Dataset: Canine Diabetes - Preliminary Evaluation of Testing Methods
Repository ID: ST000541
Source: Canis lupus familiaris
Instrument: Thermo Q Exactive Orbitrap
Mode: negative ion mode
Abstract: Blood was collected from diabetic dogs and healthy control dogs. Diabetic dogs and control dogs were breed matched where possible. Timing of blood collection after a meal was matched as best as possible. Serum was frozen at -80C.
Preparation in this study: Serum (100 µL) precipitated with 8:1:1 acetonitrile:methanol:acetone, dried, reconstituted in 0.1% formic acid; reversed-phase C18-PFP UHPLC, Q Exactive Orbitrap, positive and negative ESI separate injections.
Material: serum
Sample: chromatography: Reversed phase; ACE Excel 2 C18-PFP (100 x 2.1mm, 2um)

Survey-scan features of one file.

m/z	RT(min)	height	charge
100.9879	5.58	1.5e5	-
312.0948	5.63	2.0e5	1
302.0659	5.64	1.0e5	1
89.0748	5.64	1.2e5	-
88.8992	5.64	9.8e4	-
89.0753	5.71	1.4e5	-
88.9653	5.71	2.1e5	-
88.8991	5.72	1.2e5	-
88.9012	5.72	1.1e5	-
89.0768	5.72	9.3e4	-
117.0557	5.73	4.5e5	1
92.0066	5.76	1.6e5	-
89.0754	5.79	8.3e4	-
220.0647	5.83	6.1e5	1
88.9654	5.84	1.8e5	-
92.0066	5.84	1.7e5	-
245.1141	5.85	1.3e5	1
92.0066	5.86	1.7e5	-
100.9879	5.87	1.2e5	-
146.9611	5.88	3.0e5	-
264.0545	5.88	1.0e5	-
92.0066	5.92	2.1e5	-
88.8989	5.93	8.9e4	-
100.9878	5.94	1.0e5	-
89.0767	5.94	7.5e4	-
185.0430	5.94	2.8e5	1
229.0327	5.94	1.1e5	-
92.0066	5.95	1.9e5	-
161.0455	5.95	8.4e4	-
115.0401	5.95	7.4e4	-
247.0129	5.95	1.1e5	-
160.8420	5.97	3.2e5	1
92.0250	5.97	1.3e5	-
89.0750	5.99	8.7e4	-
88.8991	6.00	7.2e4	-
92.0066	6.02	1.7e5	-
164.8360	6.02	1.0e5	-
92.0250	6.06	1.6e5	-
92.0066	6.07	1.9e5	-
246.0730	6.07	2.2e5	1
282.0496	6.07	1.0e5	-
89.0101	6.08	1.5e5	-
146.0096	6.08	1.2e5	-
89.0749	6.08	8.9e4	-
403.0743	6.09	8.1e4	-
88.8992	6.09	7.9e4	-
313.0790	6.09	5.1e5	1
557.1361	6.09	2.8e5	1
269.0892	6.09	2.8e5	1
131.0350	6.09	1.8e5	-
92.0250	6.09	1.7e5	-
365.0506	6.09	1.4e5	1
135.0306	6.10	4.9e5	1
379.0506	6.10	4.4e5	1
381.0673	6.10	1.5e5	1
368.0845	6.10	1.2e5	1
311.0629	6.10	9.1e4	-
619.1066	6.10	8.4e4	1
571.1305	6.10	7.9e4	1
397.0310	6.10	2.8e5	1
325.0320	6.10	2.1e5	1
403.0482	6.10	1.3e5	-
625.1544	6.10	1.1e5	-
365.0849	6.10	7.3e4	-
155.0099	6.10	9.1e4	-
92.0066	6.11	1.9e5	-
115.9989	6.11	9.2e4	-
92.0250	6.13	1.8e5	1
103.0146	6.13	1.5e5	-
232.9741	6.14	7.2e4	-
160.0254	6.17	7.7e4	-
181.0367	6.19	2.0e5	1
159.0662	6.20	3.5e5	1
277.0861	6.20	1.1e5	1
169.0982	6.20	8.8e4	-
97.0655	6.20	7.6e4	-
75.0082	6.21	1.9e5	-
115.0149	6.21	8.9e4	-
92.0066	6.21	2.1e5	-
92.0250	6.21	2.0e5	-
112.0039	6.21	1.9e5	-
142.0146	6.21	1.2e5	-
162.0231	6.21	9.3e4	-
275.0708	6.21	9.1e4	1
100.9879	6.21	9.0e4	-
130.0146	6.22	6.1e5	-
103.0034	6.22	4.0e5	-
98.0245	6.22	2.5e5	-
171.0411	6.22	1.4e5	-
169.0254	6.22	1.3e5	-
96.0088	6.22	1.2e5	-
201.0151	6.22	9.1e4	-
149.0090	6.22	8.3e4	-
148.0251	6.22	1.7e5	-
310.0019	6.22	1.6e5	-
188.9863	6.22	1.5e5	-
127.0150	6.22	1.5e5	-
117.0193	6.22	1.2e5	-
295.0327	6.22	9.5e4	-
564.1932	6.22	8.1e4	1
157.0254	6.22	1.6e5	-
226.0721	6.22	1.5e5	-
187.0359	6.22	1.1e5	-
289.9443	6.22	1.0e5	-
429.0750	6.22	7.3e4	1
328.0898	6.23	5.5e5	1
133.0143	6.23	3.8e5	-
170.0918	6.23	3.2e5	-
180.0666	6.23	2.6e5	-
132.9950	6.23	2.4e5	-
316.0671	6.23	2.2e5	1
300.0467	6.23	1.8e5	1
148.9546	6.23	1.7e5	-
413.1027	6.23	8.5e4	-
288.0724	6.23	8.4e4	-
372.0795	6.23	6.3e5	1
318.0606	6.23	2.9e5	1
350.0717	6.23	2.5e5	1
138.0309	6.23	2.3e5	-
102.0195	6.23	1.5e5	-
147.0455	6.23	7.2e4	-
132.0302	6.23	1.7e5	-
210.9723	6.23	1.1e5	-
144.0302	6.23	1.1e5	-
215.0319	6.23	1.0e5	-
127.9992	6.23	7.8e4	-
114.0196	6.24	3.3e5	-
97.0040	6.24	3.0e5	-
338.0194	6.24	1.1e5	-
118.0145	6.24	2.1e5	-
362.0169	6.24	1.4e5	1
330.9740	6.25	9.5e4	-
286.9843	6.25	1.4e5	1
220.0003	6.26	3.5e5	1
158.0094	6.26	9.6e4	-
92.0250	6.27	2.1e5	1
217.9890	6.28	1.5e5	-
246.0982	6.28	8.5e4	-
141.0194	6.29	7.5e4	-
92.0250	6.29	2.0e5	-
337.0695	6.30	8.4e4	-
203.0019	6.31	2.0e5	-
75.0082	6.31	2.0e5	-
347.0981	6.31	1.5e5	1
305.0544	6.31	1.4e5	1
315.0833	6.31	1.6e5	1
92.0250	6.34	2.0e5	-
290.0548	6.35	5.3e5	1
368.0708	6.35	3.2e5	1
254.0782	6.35	3.2e5	1
390.0790	6.35	3.0e5	1
346.0890	6.35	2.3e5	-
198.9363	6.35	1.5e5	-
412.0608	6.35	1.5e5	1
326.1244	6.37	7.8e4	1
206.9967	6.37	7.2e4	-
159.0774	6.38	1.6e5	1
116.0717	6.38	1.6e5	-
278.0644	6.39	1.1e5	-
220.0648	6.41	1.2e5	1
139.0149	6.42	1.2e5	-
257.0778	6.44	8.6e4	-
92.0250	6.44	2.0e5	1
156.0666	6.45	9.1e4	-
202.0180	6.46	9.1e4	-
88.9658	6.48	9.1e4	-
246.0730	6.48	3.6e5	1
282.0497	6.48	2.8e5	1
337.0353	6.48	9.8e4	1
236.0564	6.48	9.3e4	-
360.0657	6.48	7.8e4	-
253.0829	6.49	5.9e5	1
190.0509	6.49	5.6e5	1
275.0651	6.49	3.3e5	1
173.0455	6.49	2.8e5	-
209.0930	6.50	8.8e4	-
144.0455	6.50	7.3e4	-
249.0073	6.50	1.2e5	-
153.0305	6.50	1.0e5	-
131.0351	6.51	7.4e4	-
263.1069	6.55	7.6e4	-
92.0066	6.56	1.8e5	-
283.0682	6.56	7.9e4	-
230.0499	6.57	8.0e4	1
303.0831	6.58	1.1e5	1
293.0544	6.58	9.5e4	1
245.0599	6.60	8.1e4	-
301.0564	6.61	1.9e5	-
188.0928	6.62	2.4e5	1
258.0446	6.62	1.0e5	-
286.0907	6.63	3.5e5	-
308.0987	6.63	3.1e5	1
254.0799	6.63	1.7e5	1
330.0807	6.63	9.5e4	-
287.0884	6.63	8.3e4	-
276.0618	6.63	8.2e4	-
86.0243	6.63	7.6e4	-
92.0066	6.63	2.0e5	-
142.0873	6.63	8.1e4	-
169.0982	6.63	1.3e5	-
188.0563	6.63	9.7e4	-
88.9653	6.64	8.2e4	-
92.0066	6.66	1.8e5	-
219.0774	6.66	1.4e5	1
149.0279	6.67	8.5e4	-
289.0864	6.68	7.8e4	1
281.0890	6.69	1.3e5	-
250.9688	6.69	1.6e5	1
84.0087	6.70	5.0e5	-
96.0088	6.70	1.2e5	-
123.0201	6.70	1.4e5	-
158.0822	6.70	7.8e4	-
89.0239	6.71	2.6e5	-
126.0197	6.71	8.8e4	-
92.0250	6.72	2.3e5	1
129.0307	6.72	1.2e5	-
296.0998	6.72	1.1e5	-
137.0356	6.73	1.5e5	1
327.0945	6.73	2.3e5	1
99.0197	6.73	1.7e5	-
317.0654	6.73	9.8e4	-
88.9655	6.73	7.7e4	-
186.0407	6.73	7.6e4	-
225.0880	6.73	4.2e5	1
130.0873	6.73	2.0e5	-
248.9894	6.73	1.0e5	-
365.1354	6.73	8.1e4	-
322.0869	6.75	8.3e4	-
212.0540	6.75	7.5e4	-
143.0713	6.75	2.0e5	-
315.0832	6.75	8.3e4	-
265.0828	6.78	1.9e5	1
234.9739	6.79	8.6e4	-
261.9848	6.80	1.8e5	1
141.0306	6.80	2.9e5	-
235.0724	6.80	2.4e5	1
92.0066	6.80	2.1e5	-
286.9843	6.80	1.1e5	-
187.1087	6.80	8.9e4	-
217.9890	6.80	7.9e4	-
284.0887	6.81	1.5e5	-
330.0943	6.81	1.1e5	1
143.0462	6.81	7.9e4	-
250.9689	6.83	1.3e5	-
248.0232	6.83	9.9e4	-
245.1141	6.83	1.8e5	1
229.1556	6.83	1.2e5	1
157.0506	6.84	2.4e5	1
290.0343	6.85	1.1e5	1
230.9967	6.86	1.3e5	-
227.9972	6.86	1.3e5	-
131.0714	6.87	1.9e5	1
310.0003	6.87	9.3e4	1
197.0431	6.87	2.3e5	-
259.0133	6.87	8.4e4	-
219.0775	6.88	1.3e5	1
289.0217	6.88	9.1e4	-
470.1515	6.88	1.2e5	1
448.1437	6.88	9.6e4	1
233.0123	6.89	1.9e5	1
309.1568	6.90	8.8e4	-
359.0553	6.90	8.2e4	1
203.0019	6.91	1.6e5	-
127.0401	6.91	1.2e5	-
218.0491	6.92	1.5e5	1
92.0250	6.93	2.0e5	-
181.0506	6.94	3.9e5	-
176.0387	6.95	2.7e5	-
174.0560	6.95	1.7e5	-
125.0357	6.97	2.2e5	-
297.1066	6.97	8.6e4	-
309.1091	6.97	2.1e5	1
95.0247	6.97	7.9e4	-
226.0697	7.00	9.7e4	-
279.0984	7.00	1.4e5	1
310.1156	7.04	2.5e5	1
336.1123	7.04	7.6e4	-
167.0325	7.04	1.2e5	-
306.1193	7.06	1.1e5	1
302.1356	7.07	7.6e4	-
276.0487	7.08	6.0e5	1
266.0200	7.08	1.8e5	1
230.0431	7.08	1.2e5	-
338.0193	7.08	1.1e5	-
320.0386	7.08	1.1e5	1
417.1304	7.08	1.0e5	1
74.0239	7.08	9.0e4	-
292.0135	7.08	7.3e4	-
244.0380	7.08	1.8e5	1
275.0884	7.09	2.3e5	-
180.0414	7.10	8.2e4	-
116.0716	7.10	7.3e4	-
226.0696	7.10	1.4e5	-
178.9489	7.10	9.1e4	-
227.1037	7.11	1.5e5	1
354.1195	7.12	1.0e5	1
162.0231	7.12	1.2e5	1
259.0755	7.12	1.1e5	1
229.9763	7.12	9.1e4	-
232.9760	7.13	2.9e5	1
130.0873	7.13	7.9e4	-
245.1141	7.14	2.7e5	1
176.0750	7.14	2.5e5	1
109.0406	7.14	2.0e5	-
284.0346	7.14	1.6e5	1
122.0361	7.14	1.9e5	-
111.0199	7.14	1.9e5	-
107.0249	7.14	1.5e5	-
136.0516	7.14	1.4e5	-
108.0202	7.14	1.2e5	-
165.0226	7.15	2.6e5	-
110.0359	7.16	7.9e4	-
259.1297	7.16	2.6e5	1
165.0304	7.17	2.6e5	1
357.0825	7.17	1.2e5	1
121.0408	7.17	8.0e4	-
253.1193	7.18	5.1e5	1
204.9810	7.18	1.5e5	-
279.1018	7.19	2.5e5	1
233.0123	7.20	1.4e5	-
229.1556	7.20	1.3e5	-
219.0873	7.23	2.4e5	1
141.0557	7.23	1.3e5	-
157.0506	7.23	1.2e5	-
271.1664	7.23	8.5e4	-
313.0565	7.24	4.5e5	1
274.9762	7.24	3.0e5	1
346.9753	7.24	2.6e5	1
352.9923	7.24	2.2e5	1
137.0600	7.24	2.0e5	-
328.9946	7.24	2.0e5	1
457.0245	7.24	1.5e5	1
79.9565	7.24	1.0e5	-
301.9951	7.24	7.8e4	-
261.0073	7.24	1.9e5	1
92.0250	7.25	1.7e5	-
144.0666	7.25	7.6e4	-
123.9021	7.26	2.4e5	-
114.9362	7.26	8.5e4	-
248.0960	7.26	1.4e5	1
136.8628	7.27	4.9e5	-
190.0543	7.27	3.6e5	-
180.9236	7.27	8.0e4	-
180.8997	7.28	8.9e4	-
232.9146	7.28	8.7e4	-
324.0726	7.28	7.9e4	-
152.9785	7.29	1.9e5	-
125.8999	7.29	1.5e5	-
164.9569	7.29	1.1e5	-
143.0713	7.31	1.3e5	-
99.0449	7.32	3.0e5	1
143.0350	7.32	1.8e5	-
187.0611	7.32	1.5e5	-
178.9772	7.32	9.2e4	-
252.0874	7.33	1.3e5	1
79.9564	7.33	1.0e5	-
238.0181	7.34	1.3e5	-
281.1118	7.34	2.1e5	1
128.0354	7.34	9.5e4	-
349.1253	7.34	8.8e4	-
134.0361	7.35	9.3e4	-
257.9689	7.35	8.1e4	-
245.1033	7.35	7.9e4	-
230.9493	7.37	3.6e5	-
164.8361	7.37	2.5e5	-
232.9463	7.37	1.3e5	-
308.9661	7.38	2.5e5	-
79.9565	7.38	2.4e5	-
125.0244	7.38	1.4e5	-
284.9685	7.38	3.4e5	1
392.0477	7.38	1.3e5	1
164.0718	7.38	8.9e4	-
346.9899	7.38	7.5e4	1
252.9475	7.38	7.4e4	-
292.9206	7.38	7.3e4	-
302.9491	7.38	4.7e5	-
124.0516	7.38	8.8e4	-
212.0021	7.39	3.5e5	1
241.9824	7.39	9.8e4	-
216.0874	7.39	9.1e4	-
370.9369	7.39	1.2e5	-
324.0723	7.39	1.1e5	1
277.0021	7.39	9.7e4	-
102.0194	7.39	7.6e4	-
211.0611	7.40	1.4e5	1
92.0066	7.41	2.2e5	-
230.0494	7.41	8.6e4	-
365.1352	7.41	1.6e5	1
306.0050	7.42	1.0e5	1
164.9475	7.42	9.0e4	-
190.0544	7.43	2.8e5	1
251.1034	7.43	1.2e5	-
230.9965	7.43	1.2e5	-
227.1035	7.43	7.5e4	-
131.0713	7.43	4.7e5	1
259.0133	7.43	2.2e5	1
217.0175	7.44	2.4e5	1
92.0250	7.44	1.6e5	-
187.0143	7.44	1.4e5	-
110.0247	7.44	2.0e5	-
